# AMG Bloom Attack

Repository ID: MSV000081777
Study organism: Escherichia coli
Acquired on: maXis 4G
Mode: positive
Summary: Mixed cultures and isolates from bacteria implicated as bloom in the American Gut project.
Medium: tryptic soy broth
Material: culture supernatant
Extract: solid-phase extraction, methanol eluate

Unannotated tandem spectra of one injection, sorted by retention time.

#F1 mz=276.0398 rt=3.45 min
Product m/z	height
149.9913	100
274.1537	75
104.0052	47
127.0551	13
228.0551	10
132.9702	9
230.0539	9
228.0383	9
229.0422	7
199.0629	6
151.9458	6
255.9808	5
136.0135	5
230.0043	4
83.0466	4
198.0426	4
265.8459	4
80.9105	3

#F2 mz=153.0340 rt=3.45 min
Product m/z	height
153.0324	100
135.0324	24
123.0347	8
130.9779	7
110.0303	6
124.0376	6
118.9129	5
110.0124	4
107.0129	4
111.0105	3
133.9529	3
124.0085	3
138.0113	2

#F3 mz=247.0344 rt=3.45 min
Product m/z	height
247.0346	100
201.0527	55
145.0110	46
133.0173	24
159.0218	22
121.0241	22
120.0258	16
184.0811	13
203.0637	10
175.0052	9
172.9923	8
144.0068	8
175.0519	8
212.9759	8
98.0085	7
122.0354	7
211.0513	7
217.9844	7

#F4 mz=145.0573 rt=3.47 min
Product m/z	height
89.0190	100
145.0573	94
103.0288	22
75.0108	14
83.0479	11
101.0144	11
107.0231	10
125.0405	8
97.0568	6
118.0101	5
87.0040	4
116.0005	4
109.0502	4
117.0406	3
121.9627	3
83.0123	3
81.0356	3
84.9207	3

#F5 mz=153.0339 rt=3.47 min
Product m/z	height
153.0342	100
123.0400	30
115.9503	24
127.0562	9
87.9860	9
135.0329	8
97.9497	7
136.0089	7
122.0266	7
74.9402	7
121.0174	6
118.0177	6
110.0127	6
137.0115	6
138.9494	6
109.0338	5
124.0432	4
139.9714	4

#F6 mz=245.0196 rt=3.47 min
Product m/z	height
245.0203	100
120.0266	41
118.0346	29
236.9949	25
130.0128	19
98.0155	18
113.9894	16
224.0183	15
224.9622	15
190.9976	13
170.0246	12
215.9745	11
212.0048	10
127.0552	10
240.9710	8
144.9927	8
211.0517	8
218.9956	8

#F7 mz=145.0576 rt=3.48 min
Product m/z	height
145.0580	100
89.0192	66
103.0286	26
87.0041	7
101.0132	7
109.0542	7
75.0100	6
83.0120	5
97.0221	4
107.0238	4
121.0340	3
103.9576	3
121.9722	3
91.0087	2
110.0536	2
128.9261	2
81.0289	2
83.0476	2

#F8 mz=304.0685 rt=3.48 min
Product m/z	height
304.0683	100
208.0523	13
261.0312	11
248.0291	9
204.9935	9
176.0052	7
231.9984	5
244.9990	4
184.9973	4
217.9949	4
193.0463	4
236.9978	3
190.0156	3
203.9821	3
262.0366	3
109.0245	3
190.0332	2
137.9943	2

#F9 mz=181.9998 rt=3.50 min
Product m/z	height
182.0022	100
137.0717	37
155.0506	35
153.0717	29
169.9793	15
164.0343	15
138.9903	14
123.0340	13
127.0681	11
146.9660	11
152.9715	11
153.0365	10
159.9761	10
164.0004	10
98.9991	9
159.8987	9
82.0298	9
109.0517	9

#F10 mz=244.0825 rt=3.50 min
Product m/z	height
154.0045	100
120.0243	85
118.0319	72
124.0292	47
119.0342	40
229.0014	39
225.0547	33
113.0074	31
165.0054	31
86.0597	30
126.0225	30
166.8353	29
199.9808	29
218.9050	29
242.0234	29
193.9425	28
135.0346	25
169.9882	24

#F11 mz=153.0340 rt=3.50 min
Product m/z	height
153.0334	100
135.0319	54
123.0350	20
120.0181	17
138.0163	10
110.0345	9
86.9814	8
113.9901	8
150.0071	8
109.0267	8
110.0057	5
83.0227	5
137.0168	5
129.0066	5
97.9451	5
124.0424	5
112.0250	4
151.0006	4

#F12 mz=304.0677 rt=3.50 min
Product m/z	height
304.0675	100
231.9966	95
248.0371	34
230.9873	28
232.9911	21
259.0110	21
275.0471	18
204.9940	17
190.0396	17
244.9961	16
203.9803	16
136.0180	13
102.9948	12
198.0677	12
150.0294	12
244.9708	12
109.0303	12
97.0221	11

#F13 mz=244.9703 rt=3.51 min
Product m/z	height
244.9690	100
120.0258	14
154.0077	7
98.0143	6
118.0305	5
223.0292	4
225.0155	4
86.0667	3
235.0058	3
241.9968	3
216.9545	3
233.0287	3
105.0230	2
186.0094	2
197.0388	2
172.0332	2
214.9675	2
165.9979	2

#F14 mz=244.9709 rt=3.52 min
Product m/z	height
244.9703	100
120.0272	8
243.0160	3
217.0425	3
120.9492	3
214.0213	2
128.0494	2
163.9934	2
158.9658	2
143.0392	2
147.0485	2
202.8042	2
210.9909	2
216.9486	2
155.0008	2
226.1185	2
105.0220	2
130.0051	2

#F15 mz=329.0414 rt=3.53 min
Product m/z	height
148.0103	100
208.0047	87
329.0415	84
149.0115	15
209.0084	13
93.9857	8
208.0499	3
130.0117	3
151.9697	3
283.0196	3
106.9970	2
95.0336	2
193.0175	2
118.0154	2
206.8215	2
213.0687	2

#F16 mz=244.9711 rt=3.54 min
Product m/z	height
244.9719	100
120.0276	35
154.0083	9
217.0405	6
86.0601	5
172.0373	5
107.0133	5
171.9542	4
234.9536	4
144.0139	4
237.9568	4
132.9809	4
182.0175	4
220.9700	4
98.0165	3
181.0114	3
190.0605	3
130.0070	3

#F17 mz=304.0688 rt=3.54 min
Product m/z	height
304.0695	100
248.0310	44
219.0068	8
249.0338	8
217.9970	8
178.0212	7
208.0524	7
275.0415	6
190.0401	6
150.0375	5
276.0891	4
284.0424	4
220.0455	4
191.0172	4
302.0167	3
190.0167	3
232.0045	3
302.0461	3

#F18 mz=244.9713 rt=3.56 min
Product m/z	height
120.0268	100
244.9713	30
152.9880	17
77.0019	16
154.0004	16
214.9287	15
87.0371	12
130.9895	12
155.0118	12
163.0117	12
203.9627	12
175.9844	11
218.9706	11
182.0094	11
187.9907	11
184.1251	10
103.0070	10
180.0006	10

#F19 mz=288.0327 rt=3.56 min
Product m/z	height
242.0480	100
186.0092	42
243.0490	37
110.0221	33
116.0179	25
214.9867	22
251.0386	19
172.0415	13
200.0192	13
128.0039	9
174.0393	9
187.0157	9
198.9985	8
259.0295	8
166.9479	7
196.9915	7
230.9225	7
131.9928	6

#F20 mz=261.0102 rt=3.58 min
Product m/z	height
261.0119	100
136.0156	42
156.0163	14
181.0606	14
220.9733	14
223.9896	14
129.9957	12
137.0151	12
234.0301	11
155.9904	11
182.9565	10
210.9718	10
91.0193	9
98.0142	9
152.9981	9
196.0026	9
223.0481	9
179.1942	9

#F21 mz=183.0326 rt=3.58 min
Product m/z	height
183.0338	100
165.0289	59
155.0546	40
168.9831	40
124.0496	37
164.9988	37
140.0403	31
154.9333	26
95.9980	25
168.9619	25
173.0016	25
98.9435	23
147.0284	21
116.0187	20
154.9814	20
135.0325	19
129.0071	18
164.0037	18

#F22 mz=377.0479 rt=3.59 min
Product m/z	height
166.0127	100
120.0263	94
377.0518	54
287.0269	29
184.0538	27
191.9977	16
315.0005	16
219.9752	14
121.0307	14
167.0072	10
176.0639	10
103.0076	10
136.0118	10
309.0059	10
375.0612	9
137.9938	9
288.0298	9
232.0318	8

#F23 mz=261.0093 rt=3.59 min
Product m/z	height
261.0103	100
98.0165	25
136.0130	20
106.9980	18
155.0178	11
199.0178	11
170.9974	10
84.0232	10
232.0319	9
93.9853	9
130.0092	9
148.9412	9
194.9385	9
137.0097	9
123.0664	8
259.0177	8
190.9751	8
219.9894	8

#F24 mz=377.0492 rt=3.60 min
Product m/z	height
166.0142	100
120.0278	94
315.0059	46
229.0556	42
287.0262	38
148.0103	32
184.0537	30
191.9947	21
118.0338	21
167.0165	19
86.0575	17
219.9833	11
125.0168	9
211.0518	9
344.0301	7
288.0275	7
102.0104	7
342.0344	6

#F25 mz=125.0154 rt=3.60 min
Product m/z	height
125.0159	100
97.0348	17
84.9204	8
107.9948	5

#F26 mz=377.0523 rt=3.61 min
Product m/z	height
377.0551	100
148.0110	57
166.0150	49
229.0555	40
120.0293	35
287.0245	31
315.0090	25
241.9794	24
219.9779	19
255.9880	18
184.0553	14
191.9996	13
86.0586	12
162.0243	10
256.9798	9
167.0427	9
144.0142	8
330.9724	8

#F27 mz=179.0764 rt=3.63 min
Product m/z	height
179.0790	100
123.0366	16
122.0302	12
116.9775	9
153.0722	9
164.0026	8
137.0514	8
153.9988	8
103.9703	7
167.9998	7
123.0735	7
137.0241	6
144.9854	6
85.9878	6
121.0362	6
138.0312	5
177.0001	5
121.0234	5

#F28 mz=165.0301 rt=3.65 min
Product m/z	height
165.0301	100
122.0308	22
105.0179	13
82.0252	11
97.0395	11
135.0307	11
147.0258	8
134.0187	8
96.0373	7
146.8984	7
138.0650	7
153.9902	7
131.0435	6
121.9910	6
133.0164	6
139.0565	6

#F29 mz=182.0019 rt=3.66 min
Product m/z	height
182.0022	100
153.0717	21
163.9991	16
165.0326	15
155.0506	11
148.9104	10
127.0654	10
147.0265	10
141.0059	9
138.0187	8
159.9827	8
123.0937	7
113.0342	7
99.0100	6
168.9817	6
166.9598	6
167.0051	6
126.9665	6

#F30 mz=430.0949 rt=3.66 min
Product m/z	height
137.9949	100
185.9967	41
144.0032	24
126.0012	17
167.9939	13
138.9988	10
98.0163	10
80.9973	9
203.9937	8
187.0022	7
84.0145	6
168.9982	5
319.0253	5
283.0753	4
222.0147	4
86.0555	4
216.9482	4
273.0737	3

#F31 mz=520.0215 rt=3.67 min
Product m/z	height
520.0209	100
463.5035	32
464.0041	16
249.0524	8
86.0577	5
464.5057	4
229.0548	4
136.0181	4
306.9689	3
137.0210	2
197.0425	2
211.0535	2
116.0188	2
330.0143	2
118.9949	2
339.9666	2
414.3362	2
129.9971	2

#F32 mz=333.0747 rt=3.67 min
Product m/z	height
220.0372	100
174.0519	48
86.0572	20
145.9932	10
234.0481	10
127.9961	6
120.0210	5
144.0245	5
175.0540	5
180.9963	4
244.0409	4
98.9361	4
331.0145	4
221.0423	4
131.0118	4
85.0405	3
192.9388	3
141.0088	3

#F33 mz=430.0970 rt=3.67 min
Product m/z	height
137.9958	100
167.9931	64
185.9957	40
126.0005	38
144.0035	28
96.0050	15
98.0191	14
203.9986	14
339.0222	14
79.0198	11
238.0566	11
427.9962	11
208.9778	10
223.0280	10
430.1007	10
140.0044	9
244.0210	9
412.0445	8

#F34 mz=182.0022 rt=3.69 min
Product m/z	height
182.0016	100
153.0703	46
155.0513	33
165.0350	27
163.9994	16
141.8946	15
154.0062	12
159.8976	11
135.0341	10
148.9128	10
163.0148	10
114.9210	10
177.8987	10
122.0312	9
131.9192	9
83.0497	9
138.9977	9
155.9981	9

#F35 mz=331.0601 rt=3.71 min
Product m/z	height
187.9890	100
98.9408	83
205.0082	75
159.0238	39
145.9947	39
285.0761	26
176.9147	23
174.9175	22
118.0153	19
127.0546	18
144.0161	17
206.0090	14
117.0184	13
188.9876	11
130.0064	9
116.9462	9
306.9413	9
182.0239	9

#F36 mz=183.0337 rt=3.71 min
Product m/z	height
183.0325	100
140.0087	25
155.0941	16
86.0409	14
168.9803	14
112.0636	14
148.9123	14
153.0359	14
155.0533	13
84.9231	13
181.0073	12
126.9587	12
154.9735	11
158.0293	11
135.9913	11
161.0175	11
155.9982	10
126.9813	10

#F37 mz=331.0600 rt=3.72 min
Product m/z	height
98.9406	100
205.0066	71
187.9895	62
130.0068	29
176.9126	24
174.9127	22
116.9398	16
117.0005	14
144.0187	14
188.9989	14
117.0217	12
159.0240	12
133.0448	11
306.9474	11
206.0062	11
229.0422	11
174.0511	10
324.9493	10

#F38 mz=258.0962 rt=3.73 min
Product m/z	height
132.0447	100
86.0582	83
127.0549	15
133.0473	13
212.1112	9
109.0525	5
87.0595	3
188.9866	3
132.0202	3
243.0181	3

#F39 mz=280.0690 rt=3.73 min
Product m/z	height
280.0670	100
251.9892	11
161.9859	9
179.9789	9
240.0986	8
82.9842	8
84.0434	7
86.0627	7
203.0193	6
244.8958	6
190.9035	6
169.0610	5
200.0058	5
266.9362	5
143.9780	5
150.0024	5
181.0566	5
127.0547	5

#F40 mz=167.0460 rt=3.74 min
Product m/z	height
167.0453	100
154.0052	23
139.0609	17
120.0270	16
125.0164	16
139.0242	15
84.9211	15
161.9366	15
133.0193	13
125.9343	11
141.0436	11
103.0076	10
134.0213	10
137.0501	9
152.9964	9
113.0588	9
126.9950	8
118.0106	8

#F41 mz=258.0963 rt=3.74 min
Product m/z	height
132.0449	100
86.0586	75
127.0575	19
212.1100	8
133.0467	6
258.0974	5
87.0612	5
128.0614	3

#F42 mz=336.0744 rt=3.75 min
Product m/z	height
182.0038	100
136.0161	75
164.9835	25
118.9987	10
85.0639	8
183.0062	8
137.0185	7
146.9820	6
122.9949	4
91.0150	3
155.0759	3
236.0122	3
121.0084	2
137.0719	2

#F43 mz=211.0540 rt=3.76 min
Product m/z	height
211.0542	100
86.0580	11
114.0427	4
183.0712	3
98.0195	3
154.0071	3
152.9997	1
138.0693	1
127.0600	1
155.0869	1
140.0833	1
115.0458	1
97.9504	1
168.0696	1
177.0209	1
196.0260	1
194.0353	1
198.9924	1

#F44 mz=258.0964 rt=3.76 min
Product m/z	height
132.0445	100
86.0579	74
127.0579	15
258.0976	15
197.0466	12
253.0193	6
145.9965	6
236.0068	5
222.9533	5
188.0250	4
86.0877	4
87.0513	4
240.0898	4
95.0431	4
98.0164	4
126.0021	4
129.0458	4
160.9979	4

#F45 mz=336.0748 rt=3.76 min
Product m/z	height
182.0034	100
136.0174	91
164.9851	43
122.9902	12
183.0060	9
146.9829	7
155.0726	6
118.9968	6
137.0174	5
137.0739	5
165.9864	5
330.9867	4
91.0146	3
97.0598	3
201.0399	3
319.1651	3
95.0427	2
85.0265	2

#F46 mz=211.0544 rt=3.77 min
Product m/z	height
211.0544	100
86.0589	13
183.0717	7
98.0178	6
138.0658	4
154.0039	3
114.0407	2
170.0264	1
195.0357	1
155.0849	1
135.0335	1
87.0611	1
97.0218	1
109.9443	1
95.0429	1
139.0742	1
98.0536	1
187.0251	1

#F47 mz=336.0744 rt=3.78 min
Product m/z	height
182.0028	100
136.0155	67
330.9743	33
164.9875	31
303.0010	15
160.0148	14
91.0098	13
129.0382	11
156.0442	11
188.0410	11
223.0248	11
118.9953	11
123.0646	11
237.0069	11
84.0349	10
308.0444	10
85.0649	10
155.0661	10

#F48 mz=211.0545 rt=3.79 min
Product m/z	height
211.0547	100
86.0594	14
183.0707	7
98.0165	3
114.0409	3
138.0674	2
154.0068	2
155.0870	1
113.0216	1
168.0678	1
195.9041	1
152.9995	1
118.0139	1
86.0247	1
127.0204	1
164.9315	1
169.9436	1
125.0447	1

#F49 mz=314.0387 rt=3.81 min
Product m/z	height
314.0415	100
241.9810	9
270.9764	8
242.9920	8
129.0140	8
288.9545	7
253.9583	7
118.0234	6
158.8585	6
200.0082	6
156.0063	5
86.0593	5
295.1160	5
214.9836	5
242.0060	5
252.9658	5
302.9977	5
181.9884	5

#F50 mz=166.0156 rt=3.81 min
Product m/z	height
120.0269	100
166.0154	47
139.0679	47
84.9225	39
149.0416	21
122.0323	16
147.0283	16
143.9285	15
148.0328	14
150.0401	13
126.0395	13
136.0506	11
148.0153	11
130.9902	10
97.9497	8
118.0125	8
137.0393	6

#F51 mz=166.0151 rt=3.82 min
Product m/z	height
120.0278	100
84.9228	92
137.0525	46
83.0333	37
147.0289	31
124.0423	31
140.0595	31
151.9929	30
107.9861	28
122.0274	28
121.0335	24
149.0478	24
152.9579	21
125.9279	21

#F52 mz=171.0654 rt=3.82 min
Product m/z	height
153.0633	100
97.0263	49
135.0589	49
111.0678	28
107.0404	27
83.0504	21
111.0361	20
171.0615	20
143.0581	13
87.9086	12
95.0433	12
83.0085	11
98.0549	11
131.9471	11
109.0448	11
164.9310	11
169.0052	11
131.8896	10

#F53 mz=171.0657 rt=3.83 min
Product m/z	height
153.0612	100
171.0639	44
111.0676	30
135.0565	27
159.9958	17
97.0219	15
95.0414	13
129.0703	11
129.0420	10
133.9572	10
160.0161	10
93.0279	8
131.8996	8
127.9638	8
165.0681	8
107.0412	8
147.9524	8
154.0656	8

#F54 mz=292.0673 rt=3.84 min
Product m/z	height
120.0291	100
166.0170	62
245.0006	15
131.9886	11
250.9742	11
83.0144	11
85.0305	10
286.0182	10
188.9761	9
260.9167	9
265.0988	9
156.0000	8
268.0073	8
121.0340	8
257.0264	8
86.0592	8
167.0394	8
233.0361	8

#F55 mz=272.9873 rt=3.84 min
Product m/z	height
245.0045	100
216.9994	18
217.9989	13
245.9980	10
231.9740	10
256.1541	9
164.9715	8
242.9883	8
250.0251	7
103.0140	7
247.0232	7
104.9903	6
130.9852	6
246.9665	6
212.0582	5
126.0052	5
219.0074	5
231.1546	5

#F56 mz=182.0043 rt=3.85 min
Product m/z	height
182.0046	100
155.0513	34
159.9886	26
153.0723	26
165.0290	24
179.9885	20
104.9889	18
121.0236	17
127.0716	15
140.8896	15
159.8967	14
163.9984	14
115.9509	13
161.0326	12
163.0181	12
122.0321	10
167.0187	10
105.9939	10

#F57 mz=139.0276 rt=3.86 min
Product m/z	height
139.0268	100
121.0240	45
109.0261	11
121.0065	8
96.9866	6
110.0288	6
96.0275	6
99.0202	6
123.1081	4
110.9991	4
110.0135	3

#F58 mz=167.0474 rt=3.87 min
Product m/z	height
167.0482	100
139.0641	23
84.9235	21
125.0164	17
139.0301	15
152.0036	14
143.9334	13
136.0284	10
161.9391	8
95.0417	8
109.0066	8
124.0354	7
141.0420	7
138.9307	6
137.0472	5
125.9349	5
149.9908	4

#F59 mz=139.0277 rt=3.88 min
Product m/z	height
139.0282	100
121.0248	28
109.0288	11
111.0597	6
98.0055	4
108.0202	3
120.0194	3

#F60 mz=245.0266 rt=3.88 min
Product m/z	height
245.0276	100
198.0421	33
144.0177	22
154.0133	19
183.0255	16
120.0321	16
143.0278	12
217.0446	10
186.9208	8
153.0050	7
203.9265	7
124.0319	7
199.0310	7
156.0110	6
155.0091	6
184.0296	6
216.0501	6
226.0194	6

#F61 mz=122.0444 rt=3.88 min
Product m/z	height
105.0244	100
79.0207	19
122.0448	10
103.0068	9
111.9837	4

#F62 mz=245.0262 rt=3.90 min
Product m/z	height
120.0281	100
198.0430	88
154.0060	70
84.0453	55
144.0232	51
202.0085	43
183.9994	38
217.0409	37
143.0110	34
141.0489	32
197.0430	30
118.0244	28
99.0388	26
150.9093	24
202.9723	24
193.0353	24
116.0121	22
156.0110	22

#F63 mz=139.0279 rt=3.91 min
Product m/z	height
139.0282	100
121.0240	14
109.0303	13
108.0243	5
114.9706	2
124.0132	2
97.9517	2
110.0281	1
115.0491	1

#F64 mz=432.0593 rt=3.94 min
Product m/z	height
119.0354	100
135.0233	35
107.0406	11
415.0352	11
281.0219	10
120.0374	8
129.0017	6
147.0038	6
136.0256	5
110.9949	5
299.9879	4
84.9909	4
83.0134	4
282.0290	3
91.0150	3
87.0059	3
263.0155	2
241.9827	2

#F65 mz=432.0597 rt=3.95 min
Product m/z	height
119.0350	100
135.0228	41
281.0229	17
107.0390	13
120.0372	13
129.0005	8
415.0363	7
299.9851	5
83.0149	5
136.0251	4
416.0425	4
174.9755	3
105.0251	3
282.0298	3
84.9918	3
147.0074	3
300.0187	2
110.0222	2

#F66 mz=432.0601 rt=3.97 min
Product m/z	height
119.0361	100
135.0248	30
120.0396	17
111.0002	13
147.0077	11
107.0394	10
129.0016	9
415.0462	7
184.0103	6
415.0089	5
281.0208	5
317.0481	5
154.9298	5
330.0905	5
410.4890	5
109.0170	4
252.9806	4
131.0022	4

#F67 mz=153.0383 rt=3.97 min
Product m/z	height
153.0375	100
123.0396	57
135.0369	28
135.0620	16
146.9320	12
146.9862	10
80.0221	9
95.9994	9
110.0375	8
97.0365	7
124.0418	6

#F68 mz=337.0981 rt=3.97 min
Product m/z	height
330.9761	100
99.9452	61
160.0040	44
219.7875	44
328.0066	44
231.9961	43
183.0171	41
129.0155	38
273.0299	38
278.9629	38
134.9982	37
312.9717	37
175.9952	35
294.9716	35
335.0892	35
246.9281	34
104.0192	33
146.9341	32

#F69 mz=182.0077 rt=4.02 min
Product m/z	height
182.0080	100
153.0737	67
164.0072	36
155.0535	24
165.0345	24
133.0245	15
103.0186	14
168.9902	13
126.9763	12
139.9861	11
159.9067	11
85.0369	11
130.0085	11
137.0017	11
112.0323	10
139.0273	10
87.0193	10
85.0482	10

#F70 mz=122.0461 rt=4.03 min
Product m/z	height
105.0254	100
122.0489	12
103.0125	9
90.9085	4

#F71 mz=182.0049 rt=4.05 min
Product m/z	height
182.0066	100
153.0756	38
127.0703	27
140.0144	17
180.0262	17
159.8997	16
121.0253	13
123.0349	13
120.0327	12
121.0510	12
137.9920	11
86.0327	11
141.0842	11
135.9793	10
154.0677	10
163.9962	10
90.9089	10
122.0202	9

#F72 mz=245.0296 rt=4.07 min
Product m/z	height
245.0290	100
120.0293	27
76.9862	15
205.0149	15
220.0690	13
172.0298	11
227.0955	11
112.9482	10
225.9842	10
88.0026	9
206.0022	9
98.0170	9
230.0213	8
182.0236	8
226.0211	8
124.0354	8
196.9777	7
154.0078	6

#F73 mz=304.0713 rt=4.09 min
Product m/z	height
149.9972	100
104.0095	50
132.9767	25
151.0014	17
256.0902	14
155.0794	10
106.0056	7
288.9975	7
151.9949	7
84.0133	7
80.9434	6
183.0732	6
126.9176	5
259.0145	5
149.8298	5
156.0081	5
197.0521	5
180.9531	5

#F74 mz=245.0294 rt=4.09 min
Product m/z	height
245.0268	100
120.0318	99
98.0199	46
187.0054	16
154.0081	15
221.0607	14
153.9968	14
124.0352	13
133.0077	13
209.1019	13
217.0409	13
165.0448	13
121.0333	12
135.0567	11
243.0249	11
202.8788	11
232.0236	11
227.0727	9
